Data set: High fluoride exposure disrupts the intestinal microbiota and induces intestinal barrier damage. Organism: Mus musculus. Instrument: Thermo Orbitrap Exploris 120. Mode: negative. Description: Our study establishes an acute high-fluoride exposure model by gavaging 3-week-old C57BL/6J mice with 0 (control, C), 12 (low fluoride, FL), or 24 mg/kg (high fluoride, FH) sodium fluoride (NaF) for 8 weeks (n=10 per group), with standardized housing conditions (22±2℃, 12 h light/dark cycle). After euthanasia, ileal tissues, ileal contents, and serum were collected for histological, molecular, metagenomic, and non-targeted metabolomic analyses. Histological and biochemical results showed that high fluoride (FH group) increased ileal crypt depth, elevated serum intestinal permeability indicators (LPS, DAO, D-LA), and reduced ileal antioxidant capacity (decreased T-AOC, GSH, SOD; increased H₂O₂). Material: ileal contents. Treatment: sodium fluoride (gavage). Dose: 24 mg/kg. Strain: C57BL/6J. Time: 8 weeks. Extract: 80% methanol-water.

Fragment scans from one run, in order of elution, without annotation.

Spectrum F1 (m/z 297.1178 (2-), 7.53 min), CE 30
(96.9599,4);
(207.8314,1);
(297.1176,100);
(496.2727,2);
(497.2764,3);
(498.2726,1)

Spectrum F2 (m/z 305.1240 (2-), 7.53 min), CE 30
(96.9598,3);
(118.9435,1);
(122.9754,4);
(143.9347,1);
(145.9303,1);
(171.8749,1);
(215.8651,5);
(233.8748,1);
(305.1236,100);
(486.2527,3);
(487.2553,1);
(512.2614,1);
(513.2874,3);
(514.2847,1)

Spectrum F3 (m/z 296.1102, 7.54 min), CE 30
(96.9599,100);
(296.1097,26)

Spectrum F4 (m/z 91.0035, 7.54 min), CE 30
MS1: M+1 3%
(44.9981,100)

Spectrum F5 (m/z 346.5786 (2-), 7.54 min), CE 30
(96.9600,10);
(100.9337,29);
(116.9283,36);
(117.9281,4);
(164.8947,10);
(180.8900,44);
(181.8898,4);
(196.8848,4);
(199.8506,7);
(199.9955,4);
(295.6085,26);
(296.1101,9);
(306.5995,8);
(323.5757,33);
(324.0777,9);
(346.5783,100);
(496.2680,7);
(497.2723,5);
(512.2686,95);
(513.2719,23);
(528.2624,23);
(529.2596,6)

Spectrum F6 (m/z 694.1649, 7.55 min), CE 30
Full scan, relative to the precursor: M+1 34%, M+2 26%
(550.1910,5);
(568.2010,5);
(614.2080,19);
(648.1578,100);
(649.1616,8)

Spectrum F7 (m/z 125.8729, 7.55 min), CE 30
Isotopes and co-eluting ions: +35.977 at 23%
(41.9984,2);
(125.8730,100)

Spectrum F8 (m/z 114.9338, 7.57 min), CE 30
(97.9314,1);
(114.9338,100)

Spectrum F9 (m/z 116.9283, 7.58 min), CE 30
(73.0294,1);
(99.9256,1);
(116.9282,100)

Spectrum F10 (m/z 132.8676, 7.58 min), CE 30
(59.0137,1);
(89.0239,1);
(100.9335,3);
(115.9204,12);
(132.8676,100)

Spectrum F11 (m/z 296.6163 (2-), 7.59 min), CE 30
(96.9599,3);
(296.6161,100);
(496.2730,3);
(497.2736,1)

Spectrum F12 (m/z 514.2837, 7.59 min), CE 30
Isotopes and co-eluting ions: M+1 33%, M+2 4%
(57.1437,4);
(514.2829,100)

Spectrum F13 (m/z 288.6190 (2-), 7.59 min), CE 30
(96.9599,4);
(100.9336,1);
(288.6188,100);
(480.2781,4);
(481.2857,1)

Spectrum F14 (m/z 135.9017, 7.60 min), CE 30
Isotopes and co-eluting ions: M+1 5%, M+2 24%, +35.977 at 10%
(91.9120,100);
(92.9199,22);
(135.9028,14)

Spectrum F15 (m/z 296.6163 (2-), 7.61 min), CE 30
(96.9600,35);
(98.9558,5);
(135.9018,12);
(207.8317,22);
(296.6163,65);
(298.1171,100);
(496.2756,12);
(497.2763,27);
(498.2761,7)

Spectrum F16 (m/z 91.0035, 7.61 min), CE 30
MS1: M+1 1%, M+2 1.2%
(44.9981,100)

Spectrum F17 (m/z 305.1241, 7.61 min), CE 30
(96.9599,6);
(99.9454,1);
(118.9434,3);
(122.9756,1);
(143.9348,2);
(145.9306,2);
(162.8390,2);
(162.9334,1);
(170.8697,1);
(171.8754,4);
(173.9046,1);
(215.8645,8);
(233.8748,2);
(305.1239,100)

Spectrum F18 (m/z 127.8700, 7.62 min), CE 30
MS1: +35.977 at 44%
(41.9985,24);
(68.0143,2);
(85.0043,6);
(127.8700,100)

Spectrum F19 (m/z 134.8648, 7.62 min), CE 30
(90.9247,2);
(91.9121,4);
(134.8651,100)

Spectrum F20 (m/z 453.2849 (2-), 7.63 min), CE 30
(145.9307,8);
(217.8600,43);
(219.8758,6);
(235.8708,9);
(263.8658,39);
(307.8539,8);
(319.8034,4);
(407.2796,100);
(407.3483,5);
(453.2805,6)

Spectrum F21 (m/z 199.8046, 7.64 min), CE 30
(61.9882,13);
(79.9571,17);
(93.9091,20);
(98.9566,13);
(103.9207,3);
(109.9039,40);
(114.9516,7);
(125.8728,4);
(125.8992,6);
(126.9515,9);
(137.8987,53);
(142.9461,21);
(153.8934,6);
(154.9465,10);
(155.8970,7);
(156.1018,4);
(160.0179,16);
(162.8391,47);
(164.8359,37);
(170.9406,9);
(171.9418,4);
(199.8046,100)

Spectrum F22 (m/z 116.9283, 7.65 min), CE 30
(73.0294,1);
(99.9257,1);
(116.9282,100)

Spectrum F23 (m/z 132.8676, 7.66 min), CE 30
(100.9334,1);
(115.9205,7);
(119.1197,1);
(129.9251,1);
(132.8675,100)

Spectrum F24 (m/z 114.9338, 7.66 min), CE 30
(63.0882,1);
(64.0617,1);
(71.0138,1);
(83.8672,1);
(114.9338,100)

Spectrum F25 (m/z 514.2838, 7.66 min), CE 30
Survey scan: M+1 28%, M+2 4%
(57.1436,4);
(514.2830,100)

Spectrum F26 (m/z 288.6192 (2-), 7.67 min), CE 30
(96.9600,4);
(98.9389,1);
(100.9328,1);
(125.8735,1);
(127.8698,2);
(197.8034,1);
(214.8783,1);
(249.9344,1);
(251.9304,1);
(288.6188,100);
(480.2784,2);
(481.2801,1)

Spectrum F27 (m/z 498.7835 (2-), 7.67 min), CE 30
(118.9431,6);
(146.9382,100);
(162.9338,15);
(175.3114,4);
(176.8566,5);
(190.9280,76);
(192.6889,5);
(208.7102,5);
(216.3038,4);
(218.8683,38);
(229.9392,6);
(236.8787,11);
(262.8578,44);
(280.8682,18);
(352.8506,15);
(425.1422,5)

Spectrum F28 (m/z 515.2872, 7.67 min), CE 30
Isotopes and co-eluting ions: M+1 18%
(67.9352,1);
(159.0641,1);
(163.9285,2);
(515.2864,100)

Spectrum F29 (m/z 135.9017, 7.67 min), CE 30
(91.9120,100);
(92.9197,22);
(135.9020,11)

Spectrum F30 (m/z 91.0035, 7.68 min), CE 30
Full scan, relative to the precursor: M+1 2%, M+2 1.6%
(44.9981,100)

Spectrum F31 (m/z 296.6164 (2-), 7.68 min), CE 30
(96.9599,3);
(296.6161,100);
(496.2732,3);
(497.2794,1)

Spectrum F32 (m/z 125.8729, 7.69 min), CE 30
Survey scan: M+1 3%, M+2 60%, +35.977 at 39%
(125.0241,3);
(125.0351,2);
(125.8730,100);
(125.8982,2);
(126.0191,2);
(126.0305,5)

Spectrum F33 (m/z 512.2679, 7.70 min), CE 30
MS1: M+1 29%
(56.9198,4);
(146.9388,4);
(167.9615,1);
(173.9263,3);
(190.9282,5);
(512.2677,100)

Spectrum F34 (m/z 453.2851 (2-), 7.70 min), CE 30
(145.9309,7);
(217.8603,33);
(219.8753,5);
(235.8711,7);
(263.8654,28);
(307.8549,5);
(407.2789,100)

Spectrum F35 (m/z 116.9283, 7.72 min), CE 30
(73.0294,2);
(99.9256,1);
(116.9282,100)

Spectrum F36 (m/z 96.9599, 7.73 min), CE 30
(71.2580,1);
(78.9591,5);
(91.5659,1);
(96.9599,100)

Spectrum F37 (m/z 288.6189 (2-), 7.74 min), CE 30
(67.2263,1);
(96.9600,4);
(99.8416,1);
(100.9330,2);
(115.0311,1);
(125.8728,3);
(127.8700,6);
(143.5501,1);
(144.8722,1);
(148.2843,1);
(185.8739,2);
(186.8831,3);
(197.8026,3);
(197.8733,2);
(214.8782,4);
(249.9308,2);
(288.6188,100);
(457.5109,1);
(480.2752,3)

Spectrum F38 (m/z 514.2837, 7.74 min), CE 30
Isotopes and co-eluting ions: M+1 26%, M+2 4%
(57.1436,4);
(514.2826,100)

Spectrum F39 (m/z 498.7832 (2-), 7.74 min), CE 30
(146.9383,100);
(162.9326,10);
(190.9279,71);
(218.8683,46);
(236.8791,8);
(260.8617,4);
(262.8580,51);
(280.8678,20);
(352.8535,17)

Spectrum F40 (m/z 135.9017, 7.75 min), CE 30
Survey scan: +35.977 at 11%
(91.9120,100);
(92.9197,13);
(135.9023,16)
